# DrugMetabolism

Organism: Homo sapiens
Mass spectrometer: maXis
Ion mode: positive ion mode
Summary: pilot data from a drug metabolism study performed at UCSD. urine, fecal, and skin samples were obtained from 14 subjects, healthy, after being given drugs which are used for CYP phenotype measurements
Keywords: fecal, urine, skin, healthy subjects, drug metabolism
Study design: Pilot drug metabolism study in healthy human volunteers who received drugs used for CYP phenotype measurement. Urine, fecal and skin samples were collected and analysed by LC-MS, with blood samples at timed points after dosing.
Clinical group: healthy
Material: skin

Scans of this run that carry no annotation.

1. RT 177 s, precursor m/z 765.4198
MZ: [765.415, 762.406, 762.906, 754.925, 763.414, 133.084, 343.105, 177.113, 481.261, 89.057, 305.158, 525.284, 437.270, 243.140]
intensity: [100, 15, 10, 8, 8, 7, 6, 5, 3, 3, 3, 3, 2, 2]

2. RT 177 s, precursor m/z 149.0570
MZ: [149.058, 105.029, 106.034, 131.999, 104.983, 121.027]
intensity: [100, 16, 3, 2, 2, 2]

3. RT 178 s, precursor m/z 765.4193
MZ: [765.419, 177.109, 762.418, 762.913, 133.085, 763.448, 89.055, 351.213, 181.047, 754.417, 283.181, 131.070, 266.173, 604.019]
intensity: [100, 23, 13, 12, 11, 11, 10, 9, 8, 8, 7, 7, 7, 5]

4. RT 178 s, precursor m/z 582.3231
MZ: [582.325, 89.057, 580.307, 177.115, 133.083, 254.144, 149.062, 571.331, 580.350, 267.169, 426.114, 579.312, 265.161, 155.090]
intensity: [100, 17, 10, 10, 10, 8, 8, 8, 7, 7, 7, 7, 6, 6]

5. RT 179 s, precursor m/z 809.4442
MZ: [809.444, 806.942, 807.468, 807.425, 719.183, 89.057, 353.228, 774.209, 563.023, 131.067, 798.939, 806.287, 181.050, 806.431]
intensity: [100, 7, 6, 5, 4, 3, 3, 3, 3, 3, 3, 3, 3, 3]

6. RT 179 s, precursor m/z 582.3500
MZ: [133.085, 155.097, 199.124, 580.309, 567.620, 177.115, 579.355, 337.105, 567.287, 571.835, 166.091, 181.050, 580.628, 323.144]
intensity: [100, 81, 65, 60, 56, 52, 50, 46, 46, 40, 36, 36, 31, 28]

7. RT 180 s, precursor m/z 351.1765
MZ: [351.179, 235.094, 349.200, 293.140, 349.158, 236.095, 277.104, 333.204, 233.115, 277.219, 281.072, 249.131, 155.098, 161.057]
intensity: [100, 53, 31, 17, 13, 9, 8, 7, 4, 4, 3, 3, 3, 3]

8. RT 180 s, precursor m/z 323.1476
MZ: [323.148, 321.165, 321.134, 276.213, 218.098, 178.999, 171.121, 221.113, 166.090, 241.018, 112.040, 277.122, 181.084, 279.164]
intensity: [100, 14, 10, 7, 6, 5, 5, 5, 5, 5, 5, 5, 5, 5]

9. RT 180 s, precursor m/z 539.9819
MZ: [89.055, 133.084, 537.332, 537.288, 177.109, 538.300, 418.819, 325.161, 337.106, 538.221, 249.145, 327.193, 427.148, 437.200]
intensity: [100, 79, 33, 32, 21, 16, 15, 14, 14, 14, 13, 13, 13, 12]

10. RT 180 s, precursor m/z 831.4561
MZ: [831.452, 828.946, 829.452, 523.308, 133.080, 365.209, 828.304, 767.504, 820.958, 89.055, 768.518, 265.164, 356.221, 630.245]
intensity: [100, 23, 13, 9, 7, 7, 7, 6, 6, 6, 5, 5, 5, 5]

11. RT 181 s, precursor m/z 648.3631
MZ: [648.361, 337.108, 177.110, 89.055, 645.881, 338.115, 645.347, 133.081, 254.143, 205.052, 409.186, 277.101, 144.070, 349.158]
intensity: [100, 22, 19, 15, 8, 7, 7, 7, 7, 6, 6, 5, 5, 5]

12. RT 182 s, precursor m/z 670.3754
MZ: [670.377, 133.085, 667.893, 144.074, 177.120, 221.138, 668.367, 337.105, 89.055, 667.854, 199.123, 83.045, 618.636, 276.155]
intensity: [100, 8, 7, 5, 5, 5, 4, 4, 4, 3, 3, 3, 3, 3]

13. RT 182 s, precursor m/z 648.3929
MZ: [337.104, 133.082, 155.095, 177.110, 89.053, 221.141, 124.076, 146.094, 646.398, 131.067, 199.124, 646.230, 632.645, 585.092]
intensity: [100, 45, 27, 25, 22, 19, 19, 17, 16, 14, 14, 14, 13, 13]

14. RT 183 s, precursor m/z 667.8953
MZ: [133.082, 177.112, 409.231, 351.175, 243.145, 199.122, 659.855, 622.035, 131.065, 631.222, 221.137, 665.393, 657.898, 400.145]
intensity: [100, 81, 27, 23, 23, 22, 20, 18, 18, 18, 17, 17, 17, 16]

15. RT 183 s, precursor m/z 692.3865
MZ: [692.390, 133.083, 177.110, 89.057, 681.398, 124.080, 689.907, 309.192, 690.389, 690.422, 682.392, 166.088, 689.381, 265.159]
intensity: [100, 21, 12, 8, 8, 8, 7, 6, 5, 5, 5, 5, 5, 5]

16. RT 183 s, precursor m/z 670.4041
MZ: [177.104, 133.087, 605.871, 243.150, 668.414, 325.168, 265.169, 375.193, 485.221, 638.209, 661.526, 377.210, 102.066, 166.087]
intensity: [100, 91, 56, 52, 51, 48, 42, 41, 39, 39, 39, 37, 34, 34]

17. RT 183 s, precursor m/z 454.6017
MZ: [452.251, 89.055, 193.108, 395.120, 451.267, 132.063, 143.106, 347.161, 133.083, 190.121, 439.287, 233.082, 107.061, 164.099]
intensity: [100, 80, 78, 62, 61, 59, 59, 57, 54, 54, 54, 52, 51, 49]

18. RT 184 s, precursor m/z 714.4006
MZ: [714.401, 133.083, 712.427, 89.056, 711.927, 221.139, 144.079, 131.067, 155.095, 188.100, 265.167, 102.064, 703.911, 166.107]
intensity: [100, 25, 15, 13, 12, 12, 11, 9, 8, 8, 8, 6, 5, 5]

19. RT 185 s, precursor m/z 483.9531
MZ: [89.055, 133.084, 481.275, 482.264, 177.112, 166.087, 199.123, 481.931, 144.075, 441.150, 232.129, 102.065, 335.194, 146.090]
intensity: [100, 61, 56, 55, 54, 47, 44, 41, 28, 26, 26, 24, 22, 21]

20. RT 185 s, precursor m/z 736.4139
MZ: [736.420, 133.083, 89.054, 733.937, 548.295, 353.245, 733.890, 734.436, 87.041, 359.207, 243.153, 221.137, 395.103, 207.098]
intensity: [100, 13, 13, 10, 9, 8, 8, 8, 7, 7, 6, 6, 6, 5]

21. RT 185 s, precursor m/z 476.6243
MZ: [133.081, 177.110, 89.056, 155.096, 221.137, 102.064, 249.151, 124.076, 166.086, 199.127, 265.171, 289.140, 89.041, 166.117]
intensity: [100, 74, 54, 44, 28, 28, 25, 22, 20, 19, 19, 14, 13, 13]

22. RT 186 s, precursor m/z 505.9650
MZ: [133.083, 89.055, 124.078, 177.111, 155.096, 102.064, 146.092, 80.050, 144.074, 199.126, 221.137, 87.039, 134.089, 166.085]
intensity: [100, 66, 52, 49, 48, 33, 29, 26, 23, 16, 16, 13, 7, 6]

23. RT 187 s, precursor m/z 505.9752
MZ: [133.084, 89.055, 177.111, 102.062, 124.080, 80.050, 146.089, 166.090, 199.123, 155.097, 87.040, 221.142, 188.102, 210.115]
intensity: [100, 54, 43, 40, 38, 33, 24, 21, 20, 15, 13, 13, 11, 10]

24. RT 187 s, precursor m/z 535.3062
MZ: [133.084, 177.110, 89.054, 155.097, 166.087, 144.077, 232.130, 102.063, 188.103, 124.076, 221.142, 199.120, 210.118, 189.106]
intensity: [100, 94, 86, 51, 45, 40, 29, 26, 26, 18, 14, 14, 14, 13]

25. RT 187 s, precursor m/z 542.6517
MZ: [133.083, 89.056, 166.089, 177.112, 188.101, 540.964, 144.075, 540.622, 221.138, 199.125, 146.090, 124.078, 210.115, 102.065]
intensity: [100, 71, 65, 50, 46, 44, 42, 40, 39, 35, 33, 25, 22, 20]

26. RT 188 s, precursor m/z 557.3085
MZ: [557.307, 555.303, 133.083, 177.111, 89.055, 555.634, 188.102, 144.076, 210.114, 166.087, 232.129, 146.090, 243.144, 199.125]
intensity: [100, 33, 25, 18, 17, 17, 13, 12, 11, 11, 7, 6, 5, 5]

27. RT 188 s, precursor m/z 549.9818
MZ: [133.083, 89.055, 177.111, 155.096, 102.064, 124.077, 146.092, 221.134, 232.130, 199.124, 166.090, 80.048, 144.073, 188.101]
intensity: [100, 84, 54, 46, 41, 35, 30, 23, 19, 19, 16, 15, 15, 13]

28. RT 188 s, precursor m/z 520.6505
MZ: [89.055, 133.081, 124.077, 177.112, 155.098, 221.135, 146.094, 144.068, 102.063, 117.094, 87.039, 284.126, 481.199, 91.074]
intensity: [100, 88, 62, 58, 40, 27, 23, 19, 16, 14, 12, 12, 11, 11]

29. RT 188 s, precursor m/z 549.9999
MZ: [133.084, 177.110, 89.055, 155.097, 146.091, 124.078, 221.141, 80.051, 102.064, 199.124, 87.039, 188.103, 243.154, 168.106]
intensity: [100, 78, 65, 43, 36, 29, 28, 21, 20, 14, 13, 13, 13, 11]

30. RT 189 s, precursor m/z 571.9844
MZ: [571.983, 133.083, 177.110, 89.055, 166.088, 144.074, 188.102, 570.318, 199.123, 210.118, 569.980, 232.129, 155.097, 221.137]
intensity: [100, 67, 49, 47, 44, 31, 31, 26, 26, 23, 22, 22, 22, 18]

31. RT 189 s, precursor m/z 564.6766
MZ: [133.083, 89.055, 177.111, 155.097, 199.124, 124.078, 102.063, 221.140, 243.153, 337.110, 146.092, 166.087, 80.050, 87.040]
intensity: [100, 72, 68, 50, 32, 30, 27, 24, 19, 18, 17, 12, 11, 11]

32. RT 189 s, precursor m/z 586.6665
MZ: [586.659, 133.083, 89.055, 177.110, 124.079, 166.087, 188.103, 584.654, 144.075, 221.136, 584.988, 232.129, 210.114, 199.124]
intensity: [100, 83, 47, 45, 35, 33, 32, 29, 28, 28, 24, 18, 18, 17]

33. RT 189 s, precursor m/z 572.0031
MZ: [89.054, 133.083, 177.112, 166.089, 199.126, 221.137, 144.072, 210.117, 155.097, 569.971, 232.127, 102.063, 124.079, 569.322]
intensity: [100, 97, 87, 64, 47, 45, 37, 36, 35, 35, 29, 29, 28, 26]

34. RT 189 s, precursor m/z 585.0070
MZ: [177.112, 133.083, 89.055, 166.089, 221.136, 188.101, 144.076, 232.129, 210.116, 199.125, 146.091, 155.097, 124.079, 287.171]
intensity: [100, 94, 70, 41, 40, 37, 33, 31, 30, 28, 21, 20, 20, 16]

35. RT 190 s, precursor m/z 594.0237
MZ: [133.083, 177.110, 89.056, 155.097, 199.125, 221.138, 102.064, 243.151, 146.091, 124.077, 80.049, 168.105, 188.103, 87.040]
intensity: [100, 86, 86, 47, 44, 41, 30, 28, 26, 22, 17, 13, 13, 12]

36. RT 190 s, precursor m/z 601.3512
MZ: [133.084, 89.055, 177.112, 599.661, 155.098, 188.100, 599.330, 210.117, 124.078, 144.075, 221.142, 166.088, 232.132, 243.150]
intensity: [100, 66, 51, 40, 38, 37, 36, 35, 34, 34, 33, 29, 22, 20]

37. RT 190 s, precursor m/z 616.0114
MZ: [616.011, 133.084, 89.055, 177.110, 614.002, 166.090, 614.346, 210.115, 144.076, 188.101, 199.125, 124.078, 232.130, 146.092]
intensity: [100, 34, 32, 30, 25, 25, 18, 16, 14, 13, 12, 10, 10, 9]

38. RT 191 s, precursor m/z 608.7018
MZ: [133.083, 89.055, 177.111, 155.096, 221.138, 199.124, 124.078, 146.091, 144.074, 102.063, 87.040, 168.105, 243.151, 178.111]
intensity: [100, 92, 76, 55, 50, 48, 40, 22, 19, 15, 14, 14, 14, 14]

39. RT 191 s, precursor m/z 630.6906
MZ: [630.685, 177.112, 89.055, 166.088, 133.083, 221.135, 210.115, 188.105, 254.140, 629.022, 144.073, 232.132, 628.674, 276.156]
intensity: [100, 42, 40, 30, 28, 19, 18, 17, 17, 17, 14, 14, 11, 10]

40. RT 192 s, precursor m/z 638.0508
MZ: [133.084, 177.110, 89.056, 155.097, 124.078, 221.136, 199.124, 102.064, 265.166, 146.092, 232.128, 131.063, 243.153, 175.094]
intensity: [100, 78, 46, 46, 42, 36, 34, 24, 24, 18, 16, 16, 15, 14]

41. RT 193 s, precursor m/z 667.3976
MZ: [133.083, 177.111, 89.055, 221.137, 265.168, 243.154, 199.125, 155.097, 168.105, 124.075, 102.064, 188.100, 665.394, 146.093]
intensity: [100, 39, 35, 27, 24, 21, 18, 17, 16, 16, 14, 14, 13, 12]

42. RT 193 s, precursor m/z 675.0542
MZ: [675.046, 133.083, 673.049, 89.056, 177.109, 673.379, 188.111, 166.092, 144.075, 672.696, 146.094, 221.139, 254.140, 80.049]
intensity: [100, 56, 36, 20, 20, 17, 14, 13, 13, 12, 12, 12, 12, 11]

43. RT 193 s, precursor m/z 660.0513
MZ: [133.083, 177.114, 210.114, 658.023, 89.055, 658.374, 301.849, 166.090, 87.040, 188.103, 657.308, 351.220, 653.050, 102.062]
intensity: [100, 66, 58, 56, 49, 48, 44, 41, 41, 39, 34, 33, 31, 28]

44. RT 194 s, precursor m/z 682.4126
MZ: [133.082, 177.114, 89.055, 221.136, 199.123, 337.117, 365.138, 131.067, 243.147, 380.240, 679.385, 680.370, 265.168, 203.127]
intensity: [100, 88, 41, 20, 18, 15, 14, 13, 12, 12, 12, 11, 11, 10]

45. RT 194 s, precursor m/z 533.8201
MZ: [133.083, 89.054, 177.110, 155.097, 124.078, 166.088, 146.090, 80.050, 102.063, 221.139, 531.267, 87.040, 199.132, 188.099]
intensity: [100, 90, 68, 62, 60, 45, 36, 33, 28, 24, 19, 18, 14, 13]

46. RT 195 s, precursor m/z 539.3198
MZ: [537.336, 537.298, 144.076, 133.083, 177.108, 89.054, 221.135, 210.116, 102.063, 124.077, 539.319, 536.293, 188.103, 209.760]
intensity: [100, 47, 40, 38, 31, 30, 29, 27, 22, 18, 18, 17, 17, 14]

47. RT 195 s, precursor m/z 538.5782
MZ: [177.110, 133.082, 535.323, 146.093, 89.052, 535.292, 221.136, 536.323, 80.049, 102.062, 155.097, 188.106, 210.114, 536.890]
intensity: [100, 74, 50, 45, 44, 41, 31, 28, 27, 25, 25, 24, 24, 22]

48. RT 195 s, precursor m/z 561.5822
MZ: [133.083, 89.055, 177.113, 168.104, 166.090, 335.183, 124.076, 232.128, 155.097, 243.147, 80.047, 191.769, 397.236, 272.828]
intensity: [100, 85, 61, 43, 38, 32, 30, 25, 22, 20, 19, 18, 17, 16]

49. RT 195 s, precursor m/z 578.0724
MZ: [133.083, 177.111, 89.055, 102.065, 144.073, 124.077, 578.072, 221.136, 146.093, 166.089, 155.098, 168.105, 232.129, 575.315]
intensity: [100, 90, 89, 54, 49, 44, 44, 37, 33, 27, 25, 25, 24, 21]

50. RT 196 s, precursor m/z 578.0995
MZ: [133.083, 80.049, 177.110, 124.078, 89.055, 146.093, 102.064, 155.092, 575.320, 168.104, 210.120, 221.135, 335.192, 164.108]
intensity: [100, 62, 60, 48, 47, 38, 33, 30, 29, 24, 24, 24, 22, 20]

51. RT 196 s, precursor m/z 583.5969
MZ: [581.364, 177.107, 124.079, 146.089, 89.056, 102.063, 133.085, 580.357, 166.086, 210.119, 265.158, 144.080, 337.108, 569.320]
intensity: [100, 51, 41, 38, 31, 25, 25, 23, 23, 18, 16, 15, 14, 14]

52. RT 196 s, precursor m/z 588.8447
MZ: [133.083, 89.055, 177.111, 199.124, 124.077, 221.138, 102.063, 146.093, 155.097, 168.103, 265.167, 586.045, 144.073, 166.086]
intensity: [100, 72, 65, 49, 41, 36, 35, 30, 29, 20, 20, 20, 19, 19]

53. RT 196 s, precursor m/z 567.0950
MZ: [337.105, 565.365, 133.083, 177.112, 565.305, 102.065, 89.054, 124.078, 199.127, 564.283, 146.092, 221.141, 564.315, 265.164]
intensity: [100, 79, 65, 47, 40, 36, 34, 29, 29, 28, 23, 21, 20, 18]

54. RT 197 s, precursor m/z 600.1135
MZ: [177.110, 89.056, 133.084, 199.125, 597.359, 146.090, 188.106, 168.103, 221.135, 597.311, 124.076, 598.365, 90.057, 155.095]
intensity: [100, 75, 67, 40, 40, 38, 33, 25, 19, 18, 18, 15, 14, 14]

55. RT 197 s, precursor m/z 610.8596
MZ: [133.083, 89.054, 177.109, 155.098, 87.039, 102.064, 609.332, 221.139, 199.124, 124.074, 146.092, 80.050, 117.089, 417.153]
intensity: [100, 49, 45, 44, 30, 29, 28, 27, 25, 22, 21, 18, 16, 16]

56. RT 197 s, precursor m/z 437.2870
MZ: [437.286, 435.239, 435.267, 275.120, 377.250, 396.051, 421.218, 359.234, 419.310, 336.127, 322.173, 397.130, 407.194, 125.093]
intensity: [100, 52, 52, 5, 5, 5, 4, 4, 4, 4, 4, 4, 4, 4]

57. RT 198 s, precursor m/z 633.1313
MZ: [133.083, 124.077, 155.097, 221.139, 89.055, 177.109, 243.153, 199.124, 631.359, 87.038, 190.123, 166.087, 169.097, 188.102]
intensity: [100, 48, 39, 35, 35, 32, 26, 22, 22, 19, 18, 15, 13, 13]

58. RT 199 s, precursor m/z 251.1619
MZ: [251.160, 151.113, 170.077, 233.167, 191.090, 224.123, 193.148, 230.141, 165.094, 241.110, 150.093, 165.121, 169.034, 239.100]
intensity: [100, 6, 5, 4, 3, 3, 3, 3, 3, 3, 3, 2, 2, 2]

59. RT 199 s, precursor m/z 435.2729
MZ: [435.271, 433.257, 433.214, 417.268, 364.348, 205.123, 396.271, 285.054, 227.126, 249.074, 345.113, 361.093, 397.182, 297.095]
intensity: [100, 11, 9, 5, 4, 4, 4, 3, 3, 3, 3, 3, 3, 3]

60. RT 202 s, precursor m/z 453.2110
MZ: [451.266, 453.212, 335.185, 251.123, 393.224, 309.171, 433.259, 428.128, 450.227, 351.211, 387.228, 358.018, 225.107, 259.006]
intensity: [100, 54, 27, 9, 8, 7, 6, 6, 6, 5, 5, 4, 4, 4]
